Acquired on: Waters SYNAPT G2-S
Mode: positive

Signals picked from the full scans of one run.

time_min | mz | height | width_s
0.36 | 341.012 | 8.3e2 | 30
0.51 | 800.240 | 1.2e3 | 8
0.55 | 460.471 | 6.1e2 | 21
0.57 | 663.442 | 1.1e3 | 5
0.63 | 551.625 | 9.8e2 | 8
0.66 | 800.235 | 1.7e3 | 15
0.66 | 124.023 | 7.5e2 | 26
0.68 | 326.373 | 9.1e2 | 12
0.68 | 389.392 | 6.3e2 | 13
0.71 | 762.210 | 1.0e3 | 10
0.75 | 423.192 | 1.3e3 | 7
0.76 | 269.017 | 1.2e3 | 4
0.76 | 253.044 | 1.2e3 | 5
0.76 | 231.062 | 7.1e2 | 7
0.78 | 182.187 | 5.7e3 | 4
0.78 | 230.244 | 4.0e3 | 3
0.78 | 217.101 | 2.7e3 | 6
0.78 | 281.085 | 2.4e3 | 4
0.78 | 392.240 | 2.0e3 | 6
0.78 | 305.152 | 1.3e3 | 3
0.78 | 265.112 | 1.2e3 | 3
0.78 | 169.132 | 1.2e3 | 8
0.78 | 258.275 | 1.1e3 | 4
0.78 | 277.100 | 1.0e3 | 6
0.78 | 402.091 | 9.2e2 | 6
0.78 | 226.104 | 8.2e2 | 5
0.78 | 171.147 | 8.2e2 | 11
0.80 | 615.392 | 1.1e3 | 6
0.81 | 256.960 | 7.5e2 | 7
0.84 | 111.090 | 7.1e2 | 11
0.84 | 294.168 | 6.5e2 | 7
0.98 | 802.234 | 7.1e2 | 26
1.07 | 194.151 | 7.0e2 | 34
1.07 | 258.275 | 6.8e2 | 17
1.08 | 761.207 | 2.5e3 | 27
1.08 | 705.121 | 1.8e3 | 104
1.08 | 176.873 | 6.9e2 | 14
1.11 | 684.192 | 1.1e4 | 150
1.11 | 800.235 | 2.1e3 | 30
1.11 | 208.167 | 1.8e3 | 137
1.11 | 780.140 | 1.4e3 | 38
1.11 | 230.245 | 9.1e2 | 15
1.11 | 169.131 | 8.1e2 | 18
1.11 | 538.155 | 7.3e2 | 21
1.11 | 375.090 | 6.7e2 | 9
1.13 | 536.156 | 1.6e3 | 30
1.15 | 514.527 | 1.7e4 | 43
1.15 | 707.119 | 1.3e3 | 46
1.15 | 836.225 | 1.2e3 | 30
1.15 | 528.504 | 1.0e3 | 6
1.16 | 472.443 | 7.3e2 | 16
1.18 | 458.465 | 1.8e4 | 28
1.18 | 486.496 | 1.1e4 | 36
1.18 | 706.122 | 1.5e3 | 32
1.18 | 422.466 | 8.1e2 | 14
1.18 | 802.243 | 6.3e2 | 17
1.20 | 402.403 | 1.2e3 | 15
1.20 | 570.588 | 1.1e3 | 16
1.20 | 530.521 | 9.4e2 | 22
1.20 | 366.404 | 8.8e2 | 21
1.20 | 500.475 | 7.8e2 | 7
1.20 | 522.589 | 7.5e2 | 25
1.21 | 528.506 | 8.9e2 | 20
1.21 | 801.224 | 8.6e2 | 11
1.21 | 542.558 | 6.3e2 | 11
1.23 | 550.620 | 3.8e3 | 146
1.23 | 474.459 | 6.4e2 | 16
1.25 | 388.388 | 2.9e3 | 57
1.25 | 326.374 | 1.5e3 | 44
1.25 | 415.029 | 6.4e2 | 20
1.27 | 256.961 | 7.0e2 | 18
1.28 | 360.357 | 2.7e5 | 46
1.30 | 332.327 | 3.9e5 | 46
1.30 | 240.265 | 8.4e3 | 108
1.30 | 268.296 | 6.3e3 | 47
1.30 | 305.299 | 3.8e3 | 105
1.32 | 140.000 | 1.1e3 | 51
1.32 | 389.391 | 9.1e2 | 23
1.32 | 212.234 | 6.3e2 | 14
1.33 | 124.023 | 7.9e2 | 22
1.35 | 304.296 | 1.5e4 | 155
1.40 | 284.327 | 6.3e3 | 109
1.40 | 306.301 | 6.1e2 | 12
1.43 | 688.183 | 9.8e2 | 21
1.59 | 536.157 | 2.0e3 | 74
1.59 | 762.207 | 1.1e3 | 47
1.65 | 800.237 | 1.6e3 | 28
1.67 | 612.173 | 2.5e3 | 113
1.70 | 341.013 | 7.4e2 | 75
1.72 | 762.201 | 1.1e3 | 8
1.73 | 112.894 | 9.7e2 | 109
1.75 | 355.065 | 1.2e3 | 111
1.79 | 522.590 | 6.4e2 | 23
1.87 | 423.189 | 6.1e2 | 10
1.89 | 688.190 | 1.1e3 | 119
1.92 | 610.175 | 5.6e3 | 115
1.92 | 802.234 | 9.5e2 | 17
2.11 | 415.030 | 8.4e2 | 77
2.12 | 281.047 | 1.1e3 | 109
2.12 | 401.211 | 6.1e2 | 53
2.19 | 800.237 | 1.9e3 | 61
2.20 | 537.158 | 1.1e3 | 11
2.20 | 139.913 | 6.3e2 | 30
2.22 | 801.236 | 1.6e3 | 59
2.29 | 707.120 | 1.1e3 | 53
2.31 | 375.092 | 6.9e2 | 21
2.36 | 226.177 | 6.1e2 | 63
2.45 | 389.391 | 7.0e2 | 72
2.52 | 836.232 | 8.4e2 | 12
2.54 | 613.175 | 1.0e3 | 13
2.59 | 169.131 | 7.2e2 | 48
2.63 | 530.522 | 7.1e2 | 57
2.77 | 762.207 | 1.3e3 | 50
2.77 | 802.243 | 8.3e2 | 7
3.04 | 836.232 | 8.1e2 | 22
3.11 | 707.119 | 6.8e2 | 47
3.21 | 780.140 | 1.7e3 | 68
3.26 | 423.193 | 1.2e3 | 77
3.29 | 439.166 | 1.3e3 | 79
3.36 | 281.086 | 1.6e3 | 77
3.36 | 615.394 | 1.3e3 | 25
3.36 | 836.225 | 1.2e3 | 60
3.40 | 169.131 | 7.0e2 | 74
3.41 | 781.138 | 1.6e3 | 73
3.41 | 230.139 | 6.1e2 | 10
3.50 | 782.138 | 9.1e2 | 69
3.61 | 182.188 | 3.9e3 | 74
3.80 | 326.373 | 8.1e2 | 62
3.99 | 779.140 | 2.5e3 | 69
4.04 | 256.961 | 8.2e2 | 25
4.19 | 144.100 | 7.8e2 | 11
4.27 | 833.229 | 5.6e3 | 211
4.27 | 275.102 | 1.2e3 | 59
4.27 | 402.092 | 6.8e2 | 11
4.27 | 299.104 | 6.2e2 | 6
4.31 | 170.127 | 5.9e3 | 6
4.31 | 129.100 | 5.5e3 | 5
4.31 | 150.110 | 8.8e2 | 17
4.33 | 758.210 | 1.0e4 | 211
4.33 | 111.090 | 8.4e3 | 6
4.33 | 834.228 | 5.6e3 | 85
4.33 | 515.530 | 2.7e3 | 141
4.33 | 265.112 | 2.5e3 | 9
4.33 | 611.176 | 2.0e3 | 21
4.33 | 687.192 | 1.8e3 | 21
4.33 | 359.120 | 1.5e3 | 7
4.33 | 299.106 | 1.2e3 | 9
4.33 | 297.140 | 1.2e3 | 11
4.33 | 375.093 | 1.1e3 | 6
4.33 | 288.083 | 1.1e3 | 6
4.33 | 186.072 | 1.0e3 | 4
4.33 | 289.069 | 8.2e2 | 7
4.33 | 385.141 | 7.3e2 | 7
4.33 | 194.115 | 6.1e2 | 11
4.33 | 231.063 | 6.1e2 | 9
4.35 | 612.173 | 1.4e3 | 13
4.35 | 226.178 | 6.5e2 | 11
4.37 | 610.175 | 3.0e3 | 17
4.37 | 536.158 | 1.2e3 | 8
4.39 | 799.237 | 3.4e3 | 4
4.39 | 801.235 | 2.8e3 | 5
4.40 | 800.238 | 3.3e3 | 5
4.44 | 786.223 | 1.6e3 | 3
4.44 | 788.221 | 8.2e2 | 3
4.44 | 423.193 | 7.0e2 | 15
4.60 | 615.394 | 9.0e2 | 19
4.64 | 779.143 | 1.0e3 | 8
4.65 | 111.090 | 7.1e2 | 11
4.67 | 782.136 | 6.1e2 | 9
4.69 | 176.873 | 1.6e3 | 5
4.69 | 779.138 | 1.5e3 | 8
4.69 | 439.166 | 1.2e3 | 9
4.69 | 136.938 | 8.4e2 | 5
4.69 | 160.899 | 8.1e2 | 10
4.69 | 705.123 | 7.8e2 | 6
4.69 | 269.300 | 6.7e2 | 72
4.71 | 376.926 | 9.0e2 | 7
4.98 | 799.229 | 7.3e2 | 6
5.04 | 262.977 | 1.6e3 | 15
5.08 | 360.953 | 1.2e3 | 15
5.10 | 104.991 | 1.2e3 | 14
5.11 | 344.979 | 1.3e3 | 11
5.14 | 140.000 | 1.5e3 | 46
5.16 | 124.023 | 6.7e2 | 34
5.19 | 256.961 | 1.5e3 | 35
5.21 | 338.963 | 6.8e2 | 31
5.23 | 281.085 | 7.0e2 | 10
5.23 | 375.093 | 6.7e2 | 8
5.28 | 781.138 | 8.6e2 | 31
5.35 | 344.979 | 2.0e3 | 4
5.35 | 262.978 | 1.9e3 | 4
5.35 | 104.991 | 1.8e3 | 5
5.35 | 186.993 | 1.7e3 | 4
5.35 | 360.953 | 1.4e3 | 5
5.35 | 144.925 | 9.6e2 | 9
5.35 | 128.952 | 7.6e2 | 6
5.41 | 551.623 | 6.2e2 | 35
5.46 | 799.236 | 8.7e2 | 21
5.55 | 392.240 | 9.1e2 | 80
5.56 | 835.234 | 1.2e3 | 11
